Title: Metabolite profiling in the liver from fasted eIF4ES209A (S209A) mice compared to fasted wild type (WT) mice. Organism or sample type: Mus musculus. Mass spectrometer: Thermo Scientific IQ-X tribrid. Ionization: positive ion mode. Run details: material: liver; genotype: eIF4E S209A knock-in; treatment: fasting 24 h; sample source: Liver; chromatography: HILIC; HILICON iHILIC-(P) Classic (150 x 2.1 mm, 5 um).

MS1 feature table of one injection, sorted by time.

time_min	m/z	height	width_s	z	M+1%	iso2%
14.47	126.103	3.7e4	138	-	-	-
14.57	247.094	1.7e5	227	-	-	-
14.57	232.041	5.7e4	49	-	-	-
14.57	189.114	4.7e4	122	-	-	-
14.60	158.154	6.5e4	248	-	-	-
14.68	248.170	1.1e5	177	-	-	-
14.71	252.144	2.0e5	245	-	-	-
14.71	90.055	1.0e5	245	-	-	-
14.71	203.223	7.0e4	201	-	-	-
14.73	124.087	4.2e5	199	-	-	-
14.73	146.093	4.2e4	246	-	-	-
14.73	209.165	3.7e4	223	-	-	-
14.76	169.134	1.8e5	248	-	-	-
14.76	102.128	8.9e4	248	-	-	-
14.76	83.060	7.7e4	248	-	-	-
14.76	272.147	3.6e4	22	-	-	-
14.78	235.913	5.4e4	133	-	-	-
14.81	168.066	4.4e4	246	-	-	-
14.81	253.133	3.6e4	19	-	-	-
14.84	90.091	5.8e5	82	-	-	-
14.84	271.144	4.3e5	22	-	-	-
14.84	202.180	1.9e5	246	-	-	-
14.84	165.114	1.7e5	210	-	-	-
14.84	198.124	1.2e5	243	-	-	-
14.84	172.153	9.0e4	249	-	-	-
14.84	88.112	8.9e4	248	-	-	-
14.84	372.320	6.5e4	243	-	-	-
14.84	164.930	4.0e4	185	-	-	-
14.84	97.076	3.7e4	245	-	-	-
14.91	74.096	3.6e5	248	1	6	-
14.91	142.948	5.1e4	223	-	-	-
14.94	308.218	3.9e4	240	-	-	-
14.97	100.076	6.4e4	246	-	-	-
15.07	309.218	4.3e4	245	-	-	-
15.10	128.082	5.6e4	243	-	-	-
15.12	100.112	1.3e5	246	-	-	-
15.15	96.044	7.8e4	248	-	-	-
15.18	88.076	2.5e5	246	1	5	-
15.18	74.060	1.7e5	246	-	-	-
15.18	131.118	5.0e4	245	-	-	-
15.20	127.050	7.7e4	245	-	-	-
15.20	130.086	6.4e4	246	-	-	-
15.20	110.060	4.6e4	245	-	-	-
15.20	106.086	3.6e4	245	-	-	-
15.23	212.083	6.1e4	78	-	-	-
15.23	169.097	4.5e4	246	-	-	-
15.25	144.066	5.5e4	245	-	-	-
15.28	269.108	5.2e4	245	-	-	-
15.28	332.186	4.4e4	243	-	-	-
15.33	109.076	5.9e4	249	-	-	-
15.33	122.060	5.2e4	248	-	-	-
15.33	123.058	3.9e4	33	-	-	-
15.36	145.134	4.9e4	245	-	-	-
15.41	212.105	1.2e5	39	-	-	-
15.41	288.254	5.5e4	243	-	-	-
15.41	323.197	3.6e4	243	-	-	-
15.46	228.196	5.2e4	245	-	-	-
15.57	139.050	4.2e4	243	-	-	-
15.59	310.202	1.3e5	243	-	-	-
15.59	157.097	3.6e4	243	-	-	-
15.67	116.071	1.1e5	245	-	-	-
15.67	120.066	7.2e4	243	-	-	-
15.67	224.128	5.0e4	245	-	-	-
15.70	126.066	5.2e4	243	-	-	-
15.72	84.044	5.8e4	246	-	-	-
15.72	284.134	3.6e4	243	-	-	-
15.75	199.181	3.8e5	248	-	-	-
15.75	212.165	1.6e5	245	-	-	-
15.75	86.060	1.4e5	243	-	-	-
15.75	187.108	6.1e4	245	-	-	-
15.75	138.066	3.9e4	248	-	-	-
15.78	99.055	1.3e5	246	-	-	-
15.83	127.073	9.1e4	245	-	-	-
15.83	158.097	5.9e4	248	-	-	-
15.85	112.087	3.6e5	41	-	-	-
15.88	127.087	4.6e4	246	-	-	-
15.91	95.060	4.7e5	163	-	-	-
15.91	212.086	1.0e5	94	-	-	-
15.93	111.055	1.2e5	246	-	-	-
15.93	132.102	9.3e4	246	-	-	-
15.93	113.071	8.7e4	246	-	-	-
15.93	105.074	6.1e4	240	-	-	-
15.93	139.018	5.0e4	243	-	-	-
15.96	405.200	6.4e4	188	-	-	-
16.27	226.180	3.8e5	243	-	-	-
16.27	98.060	3.6e4	246	-	-	-
16.30	123.085	5.8e4	237	-	-	-
16.35	227.184	6.1e4	241	-	-	-
16.35	170.118	4.1e4	245	-	-	-
16.53	100.024	6.4e4	218	-	-	-
16.53	76.076	4.6e4	245	-	-	-
16.66	166.086	8.0e4	243	-	-	-
16.66	143.082	4.8e4	245	-	-	-
16.66	114.055	4.4e4	245	-	-	-
16.66	142.086	3.6e4	243	-	-	-
16.74	123.058	3.7e4	31	-	-	-
16.85	194.154	1.6e5	241	-	-	-
16.87	104.107	1.9e5	245	-	-	-
16.87	114.066	1.8e5	80	-	-	-
16.87	111.092	1.0e5	248	-	-	-
16.87	325.213	4.0e4	241	-	-	-
16.90	112.087	3.7e5	28	-	-	-
16.90	371.316	2.6e5	245	-	-	-
16.90	112.051	1.6e5	240	1	6	-
16.90	383.219	1.4e5	238	-	-	-
16.90	129.066	9.3e4	245	-	-	-
16.90	100.039	5.2e4	243	-	-	-
16.90	82.014	3.7e4	218	-	-	-
16.98	307.202	3.9e4	196	-	-	-
17.11	89.071	4.0e4	245	-	-	-
17.27	112.087	3.4e5	58	-	-	-
17.27	120.972	3.6e4	194	-	-	-
17.29	212.086	1.0e5	8	-	-	-
17.29	102.055	5.6e4	245	-	-	-
17.29	215.094	4.4e4	180	-	-	-
17.32	149.023	1.3e5	243	1	9	-
17.34	97.991	1.3e5	243	-	-	-
17.42	212.107	1.3e5	163	-	-	-
17.42	333.169	9.7e4	179	-	-	-
17.42	216.067	5.7e4	163	-	-	-
17.42	244.191	4.2e4	241	-	-	-
17.45	163.133	9.0e4	245	-	-	-
17.45	242.175	3.6e4	243	-	-	-
17.45	96.957	3.6e4	207	-	-	-
17.47	212.100	1.5e5	28	-	-	-
17.47	120.056	3.9e4	248	-	-	-
17.53	155.154	6.2e4	246	-	-	-
17.55	126.055	8.9e4	248	-	-	-
17.58	193.134	4.0e4	241	-	-	-
17.63	212.111	4.5e4	161	-	-	-
17.68	212.107	1.1e5	39	-	-	-
17.68	257.150	9.8e4	241	-	-	-
17.71	123.040	2.1e5	240	-	-	-
17.71	190.108	1.4e5	241	-	-	-
17.71	172.116	1.3e5	243	-	-	-
17.71	212.083	9.7e4	152	-	-	-
17.71	185.092	3.8e4	245	-	-	-
17.74	113.035	4.0e4	227	-	-	-
17.79	423.184	7.2e4	94	-	-	-
17.81	114.091	6.4e4	245	-	-	-
17.87	241.155	1.5e5	234	-	-	-
17.87	279.159	1.3e5	243	1	21	-
17.87	196.081	3.6e4	155	-	-	-
17.95	445.166	9.2e4	119	-	-	-
17.95	214.100	8.8e4	185	-	-	-
17.97	194.085	6.0e5	177	1	8	-
17.97	214.091	5.7e5	187	-	-	-
17.97	239.139	3.5e5	226	-	-	-
17.97	400.245	1.2e5	238	-	-	-
17.97	235.081	9.9e4	177	-	-	-
